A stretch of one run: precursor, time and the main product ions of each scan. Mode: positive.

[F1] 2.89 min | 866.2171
ABUNDANT [>50%]: 209.0811,410.0290,307.9973. LESS ABUNDANT [15-50%]: 191.0701,177.0546,263.9717,520.0852,275.9919,322.0136. LOW ABUNDANCE [<15%]: 195.0651,235.9758,340.0239,294.0026,298.0150,334.0142,159.0439,281.0100,304.0016,135.0436,617.3220,321.0091,165.9261,280.0025,133.0385.

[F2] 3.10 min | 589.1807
ABUNDANT [>50%]: 589.1875. LESS ABUNDANT [15-50%]: 413.1407,361.0902. LOW ABUNDANCE [<15%]: 217.0473,427.1578,413.2053,412.2005,400.7206,495.3027,411.2018,173.0584,203.0519,251.0890,159.1132,85.0291,191.8467,172.0500,141.8486,75.0287,90.0442.

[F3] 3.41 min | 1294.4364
ABUNDANT [>50%]: 163.0389,319.1175. LESS ABUNDANT [15-50%]: 301.1068,283.0964. LOW ABUNDANCE [<15%]: 325.0916,255.1016,85.0290,265.0862,145.0285,337.1282,135.0442,309.0963,181.0496,129.0551,97.0287.

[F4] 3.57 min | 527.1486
ABUNDANT [>50%]: 527.1505,195.0652. LOW ABUNDANCE [<15%]: 177.0549,217.0476,163.0758,181.0496,301.1271,361.0867,133.0649,326.1203,207.0650,85.0291,377.3923,147.0446,112.9895.

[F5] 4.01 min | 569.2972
ABUNDANT [>50%]: 569.3008. LESS ABUNDANT [15-50%]: 407.2403. LOW ABUNDANCE [<15%]: 391.2455,405.2255,163.0758,389.2298,423.2357,379.1008,203.0529,217.0482,407.1865,319.0812,282.3510,201.0381,411.4948,304.8575,423.6863,185.0437,526.5073,244.2288,96.8716,88.9920.

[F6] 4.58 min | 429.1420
ABUNDANT [>50%]: 429.1364. LESS ABUNDANT [15-50%]: 191.0701,190.0623,159.0439. LOW ABUNDANCE [<15%]: 217.0470,189.0544,175.0388,365.1016,397.1281,337.1068,347.0910,249.0735,161.0599,319.0954,221.0810,287.0699,379.1161,207.0645,277.0860,309.1096,131.0492,315.0640,147.0436,305.0810,231.0629,267.0818,119.0858,133.0648.

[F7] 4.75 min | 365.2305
ABUNDANT [>50%]: 365.2298. LESS ABUNDANT [15-50%]: 190.0630,191.0705. LOW ABUNDANCE [<15%]: 175.0389,159.0441,337.1497,135.1069,162.0995,221.2516,86.0345.

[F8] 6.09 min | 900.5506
ABUNDANT [>50%]: 313.2735,267.1588. LESS ABUNDANT [15-50%]: 505.3892,193.1228. LOW ABUNDANCE [<15%]: 81.0341,95.0861,83.0862,175.1113,267.1864,95.0500,109.1015,111.0813,81.0705,121.1008,157.1016,547.3950,123.1167,263.9779,257.2497,332.6822,113.8613,88.8636,91.9533.

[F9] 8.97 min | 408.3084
ABUNDANT [>50%]: 250.1777,81.0191. LESS ABUNDANT [15-50%]: 94.0268,221.1749,266.1730,206.1514,178.1197,150.0891. LOW ABUNDANCE [<15%]: 192.1359,164.1047,136.0732,108.0423,248.1624,236.1631,122.0581,220.1671,92.1152,341.2274,295.8458,206.1154,221.1370,123.0654,190.8398,102.0184.

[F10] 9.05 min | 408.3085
ABUNDANT [>50%]: 250.1777,81.0191. LESS ABUNDANT [15-50%]: 266.1731,94.0271,150.0892,221.1756,164.1052,192.1356. LOW ABUNDANCE [<15%]: 206.1512,178.1203,136.0732,108.0424,122.0574,173.0773,166.8369,315.7336,129.1116.

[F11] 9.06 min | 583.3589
ABUNDANT [>50%]: 583.3605. LESS ABUNDANT [15-50%]: 249.1101. LOW ABUNDANCE [<15%]: 81.0706,318.0852,360.9359,301.1320,95.9157,282.0911,81.0346.

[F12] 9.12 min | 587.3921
ABUNDANT [>50%]: 587.3922. LOW ABUNDANCE [<15%]: 251.1264,307.1521,210.9464,517.1619.

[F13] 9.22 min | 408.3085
ABUNDANT [>50%]: 250.1775,81.0191. LESS ABUNDANT [15-50%]: 94.0268,221.1744,164.1047,150.0894,178.1206,266.1728,206.1515,192.1359. LOW ABUNDANCE [<15%]: 122.0579,136.0736,108.0424,236.1614,220.1665,248.1620,255.9559,391.2477.

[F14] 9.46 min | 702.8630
ABUNDANT [>50%]: 226.9513,158.9640,90.9772. LOW ABUNDANCE [<15%]: 362.9261,226.9721,104.1133.

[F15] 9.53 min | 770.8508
ABUNDANT [>50%]: 226.9514,158.9640. LESS ABUNDANT [15-50%]: 90.9771,362.9256. LOW ABUNDANCE [<15%]: 226.9723,294.9385,430.9111,610.3807,501.0069,527.9138,715.5703,643.7012.

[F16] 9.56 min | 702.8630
ABUNDANT [>50%]: 226.9514,158.9639. LESS ABUNDANT [15-50%]: 90.9771. LOW ABUNDANCE [<15%]: 362.9258,294.9388.

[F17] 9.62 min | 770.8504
ABUNDANT [>50%]: 226.9514,158.9642. LESS ABUNDANT [15-50%]: 90.9771. LOW ABUNDANCE [<15%]: 362.9266,184.0740,430.9109,239.9041,261.7813.

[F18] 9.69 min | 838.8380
ABUNDANT [>50%]: 226.9514,158.9640. LESS ABUNDANT [15-50%]: 90.9771,362.9248. LOW ABUNDANCE [<15%]: 430.9133,91.9465,104.0796.

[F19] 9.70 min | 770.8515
ABUNDANT [>50%]: 226.9515,158.9641. LESS ABUNDANT [15-50%]: 90.9771,362.9253. LOW ABUNDANCE [<15%]: 430.9136,294.9377,539.2163.

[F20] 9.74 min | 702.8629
ABUNDANT [>50%]: 226.9513,158.9640. LESS ABUNDANT [15-50%]: 90.9771. LOW ABUNDANCE [<15%]: 362.9260,430.9135,294.9391.

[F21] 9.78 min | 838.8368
ABUNDANT [>50%]: 226.9512,158.9641. LESS ABUNDANT [15-50%]: 90.9771,362.9255. LOW ABUNDANCE [<15%]: 430.9133,294.9394,498.8972,832.9328,564.4758,154.9966.

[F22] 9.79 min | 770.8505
ABUNDANT [>50%]: 226.9514,158.9640. LESS ABUNDANT [15-50%]: 90.9772. LOW ABUNDANCE [<15%]: 362.9262,430.9130,294.9393.

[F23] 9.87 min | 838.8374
ABUNDANT [>50%]: 226.9514,158.9641. LESS ABUNDANT [15-50%]: 90.9771,362.9260. LOW ABUNDANCE [<15%]: 430.9146,294.9393,783.3162,186.2371,285.7608.

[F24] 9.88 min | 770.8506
ABUNDANT [>50%]: 226.9513,158.9639,90.9771. LOW ABUNDANCE [<15%]: 362.9255,430.9113,294.9384.

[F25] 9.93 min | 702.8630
ABUNDANT [>50%]: 226.9515,158.9641,90.9772. LOW ABUNDANCE [<15%]: 362.9265,294.9390.

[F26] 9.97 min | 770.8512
ABUNDANT [>50%]: 226.9515,158.9642,90.9772. LOW ABUNDANCE [<15%]: 362.9262,430.9136,294.9390.

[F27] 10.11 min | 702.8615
ABUNDANT [>50%]: 226.9513,158.9640,90.9771. LOW ABUNDANCE [<15%]: 362.9257,294.9387,430.9153.

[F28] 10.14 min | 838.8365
ABUNDANT [>50%]: 226.9514,158.9641. LESS ABUNDANT [15-50%]: 90.9772,362.9257. LOW ABUNDANCE [<15%]: 430.9163,294.9394,444.2235,508.8386.

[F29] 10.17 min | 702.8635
ABUNDANT [>50%]: 226.9514,158.9641. LESS ABUNDANT [15-50%]: 90.9772. LOW ABUNDANCE [<15%]: 362.9261,294.9388,430.9124.

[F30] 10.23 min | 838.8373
ABUNDANT [>50%]: 226.9513,158.9640. LESS ABUNDANT [15-50%]: 90.9771,362.9267. LOW ABUNDANCE [<15%]: 430.9148,280.8577,462.3140.

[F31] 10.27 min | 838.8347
ABUNDANT [>50%]: 226.9515,158.9640. LESS ABUNDANT [15-50%]: 90.9772,362.9259. LOW ABUNDANCE [<15%]: 430.9127,527.8093,343.1557,294.9402,84.9823.

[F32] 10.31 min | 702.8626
ABUNDANT [>50%]: 226.9514,158.9641,90.9771. LOW ABUNDANCE [<15%]: 362.9258,430.9146.

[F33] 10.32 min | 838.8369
ABUNDANT [>50%]: 226.9513,158.9640. LESS ABUNDANT [15-50%]: 90.9771,362.9258. LOW ABUNDANCE [<15%]: 430.9135,537.1099,142.9741,443.8548.

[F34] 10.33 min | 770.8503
ABUNDANT [>50%]: 226.9512,158.9641,90.9771. LOW ABUNDANCE [<15%]: 362.9259,294.9387,430.9145,394.0420,262.9328,643.2187.

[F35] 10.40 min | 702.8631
ABUNDANT [>50%]: 226.9513,158.9640. LESS ABUNDANT [15-50%]: 90.9771. LOW ABUNDANCE [<15%]: 362.9257,294.9389.

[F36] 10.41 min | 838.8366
ABUNDANT [>50%]: 226.9514,158.9640. LESS ABUNDANT [15-50%]: 90.9771,362.9261. LOW ABUNDANCE [<15%]: 430.9141,494.7151,360.8716,532.4839,98.1147,152.0443.

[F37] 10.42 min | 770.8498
ABUNDANT [>50%]: 226.9512,158.9639,90.9771. LOW ABUNDANCE [<15%]: 362.9255,430.9133,294.9375.

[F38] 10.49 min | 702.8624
ABUNDANT [>50%]: 226.9512,158.9640,90.9771. LOW ABUNDANCE [<15%]: 362.9261,294.9385,430.9127.

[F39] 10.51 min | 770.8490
ABUNDANT [>50%]: 226.9512,158.9640. LESS ABUNDANT [15-50%]: 90.9771. LOW ABUNDANCE [<15%]: 362.9262,430.9122.

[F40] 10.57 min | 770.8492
ABUNDANT [>50%]: 226.9513,158.9639. LESS ABUNDANT [15-50%]: 90.9771. LOW ABUNDANCE [<15%]: 362.9264,430.9130,503.0156.

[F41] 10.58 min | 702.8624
ABUNDANT [>50%]: 226.9512,158.9639. LESS ABUNDANT [15-50%]: 90.9771. LOW ABUNDANCE [<15%]: 362.9256,294.9398,430.9134.

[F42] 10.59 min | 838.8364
ABUNDANT [>50%]: 226.9512,158.9640. LESS ABUNDANT [15-50%]: 90.9770,362.9265. LOW ABUNDANCE [<15%]: 430.9126,285.8603,719.3126,463.4524,565.4408,513.1000,597.7529,561.8274,356.2773,154.1029,266.8400.

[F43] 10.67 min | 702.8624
ABUNDANT [>50%]: 226.9514,158.9640. LESS ABUNDANT [15-50%]: 90.9771. LOW ABUNDANCE [<15%]: 362.9257,294.9388.

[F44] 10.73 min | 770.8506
ABUNDANT [>50%]: 226.9514,158.9640. LESS ABUNDANT [15-50%]: 90.9771. LOW ABUNDANCE [<15%]: 362.9258,430.9155,614.5094.

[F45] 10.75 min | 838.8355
ABUNDANT [>50%]: 226.9512,158.9639. LESS ABUNDANT [15-50%]: 90.9771,362.9260. LOW ABUNDANCE [<15%]: 430.9109,294.9375,407.2754,500.9178,124.1175,530.5994.

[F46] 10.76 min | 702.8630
ABUNDANT [>50%]: 226.9513,158.9641. LESS ABUNDANT [15-50%]: 90.9771. LOW ABUNDANCE [<15%]: 362.9265,294.9385,430.9150.

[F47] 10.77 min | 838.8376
ABUNDANT [>50%]: 226.9512,158.9640. LESS ABUNDANT [15-50%]: 90.9771. LOW ABUNDANCE [<15%]: 362.9264,430.9150,829.6519,632.0198,130.8449.

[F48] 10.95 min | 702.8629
ABUNDANT [>50%]: 226.9513,158.9640. LESS ABUNDANT [15-50%]: 90.9771. LOW ABUNDANCE [<15%]: 362.9261,294.9394.

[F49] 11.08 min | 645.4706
ABUNDANT [>50%]: 645.4694. LESS ABUNDANT [15-50%]: 333.2031,87.9776. LOW ABUNDANCE [<15%]: 220.9530,389.2329,79.9437.

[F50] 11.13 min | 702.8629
ABUNDANT [>50%]: 226.9513,158.9640,90.9771. LOW ABUNDANCE [<15%]: 362.9256,294.9408,221.1668,529.7770,166.9696.

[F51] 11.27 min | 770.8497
ABUNDANT [>50%]: 226.9515,158.9640,90.9772. LOW ABUNDANCE [<15%]: 362.9270,430.9167,258.2742,521.7423,101.9014,188.0279,89.9346,203.7890.

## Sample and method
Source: Stachytarpheta cayennensis
Mass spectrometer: Q Exactive
Preparation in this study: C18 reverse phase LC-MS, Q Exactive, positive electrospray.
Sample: extract: methanol-water (4:1); method: C18 reverse phase, positive mode, Q Exactive; material: plant; latitude and longitude as deposited: 21.63 N, 158.04 W
Title: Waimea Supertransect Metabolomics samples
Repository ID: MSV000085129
